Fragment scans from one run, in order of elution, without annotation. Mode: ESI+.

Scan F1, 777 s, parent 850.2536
223.0627 19
225.0454 20
266.9990 21
281.0493 18
285.0100 29
297.0785 22
299.0623 30
355.0701 100
356.0710 43
359.0270 30
360.0279 22
371.1012 70
372.0984 26
445.1171 27
846.5708 21
847.5588 42
848.5681 40
850.2552 23

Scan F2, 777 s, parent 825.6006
146.1165 81
147.1165 21
227.1992 26
282.1532 21
317.2149 20
334.1671 24
365.1711 22
371.1908 19
389.2054 18
477.3174 48
486.3616 17
534.2767 19
535.2701 22
536.2551 20
768.5334 20
823.5406 23
823.6299 30
825.5931 100

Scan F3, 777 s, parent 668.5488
112.1170 11
117.9245 11
123.1140 14
169.0661 11
191.1502 11
264.2744 13
270.1037 17
301.0729 12
311.2961 15
341.0272 10
400.3179 13
415.3270 11
460.3616 10
574.4260 12
666.3655 10
666.4708 14
666.5292 15
668.5522 100

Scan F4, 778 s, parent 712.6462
144.1026 5
236.1494 10
237.1539 5
455.3565 4
457.3695 4
460.4001 12
472.3654 13
473.3650 12
474.4166 36
475.4211 19
488.4318 19
489.4331 13
502.4465 15
503.4420 4
708.5776 16
709.5790 22
710.5826 24
712.6450 100

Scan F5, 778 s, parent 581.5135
164.0841 2
165.1251 2
237.1539 2
310.3126 2
338.3383 3
352.2792 2
399.3119 2
430.3896 4
431.3808 3
490.3812 3
566.5485 3
577.4480 3
578.4440 11
578.6468 3
579.4459 10
579.5776 5
579.6635 2
581.5122 100

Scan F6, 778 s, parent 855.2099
223.0641 9
224.0650 9
285.0043 10
299.0604 9
300.0642 9
355.0709 20
356.0760 11
357.0685 15
358.0740 7
359.0261 7
371.0994 18
372.1016 10
373.1013 16
445.1249 7
503.2396 10
853.2471 7
853.6540 13
855.2074 100

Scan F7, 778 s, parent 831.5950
150.1255 6
151.1092 6
213.0908 7
231.1030 6
249.1147 6
259.0956 10
267.0877 10
277.1039 19
295.1165 21
296.1213 6
515.3369 6
518.2543 7
535.2666 10
720.4725 6
770.5479 8
828.5607 10
829.5820 60
831.5945 100

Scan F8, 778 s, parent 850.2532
223.0645 24
225.0438 16
266.9950 20
281.0501 25
285.0112 22
297.0797 20
299.0621 22
355.0701 94
356.0724 26
357.0654 16
359.0309 48
371.0998 100
372.0994 31
429.0884 21
445.1205 44
446.1227 18
847.5535 17
850.2548 21

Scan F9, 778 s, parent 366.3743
235.1343 5
366.3738 100

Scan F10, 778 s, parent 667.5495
200.1210 6
219.1793 6
233.0844 7
251.0873 7
271.8353 6
384.3861 7
430.0909 7
432.3333 7
432.3696 7
460.4042 6
636.5926 8
664.4859 8
664.5417 7
664.6023 7
665.4727 7
665.5496 6
665.5848 15
667.5475 100

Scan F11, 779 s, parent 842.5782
282.1504 4
300.1598 5
318.1705 8
328.1530 7
346.1639 16
347.1681 3
364.1760 5
503.2428 31
504.2464 13
521.2542 6
522.2540 3
565.2432 39
566.2463 12
670.4274 5
730.4488 4
782.5516 12
783.5590 4
842.5737 100

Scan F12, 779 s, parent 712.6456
144.1011 4
162.1144 8
236.1475 17
237.1470 4
456.3672 4
460.4039 8
472.3584 12
473.3643 7
474.4144 42
475.4212 11
476.4159 4
488.4273 24
489.4306 6
502.4432 15
708.5777 13
709.5751 21
710.5839 17
712.6423 100

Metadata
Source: Cyanobacteria
MS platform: maXis
Preparation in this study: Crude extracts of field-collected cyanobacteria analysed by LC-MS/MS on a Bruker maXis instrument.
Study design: A crude extract library of field-collected marine cyanobacteria from Panama and the Red Sea, profiled by LC-MS/MS for natural product discovery. Each run is a different field collection, with no designed comparison between groups.
Material: field-collected marine cyanobacteria crude extract
Method: maXis LC-MS/MS
Study: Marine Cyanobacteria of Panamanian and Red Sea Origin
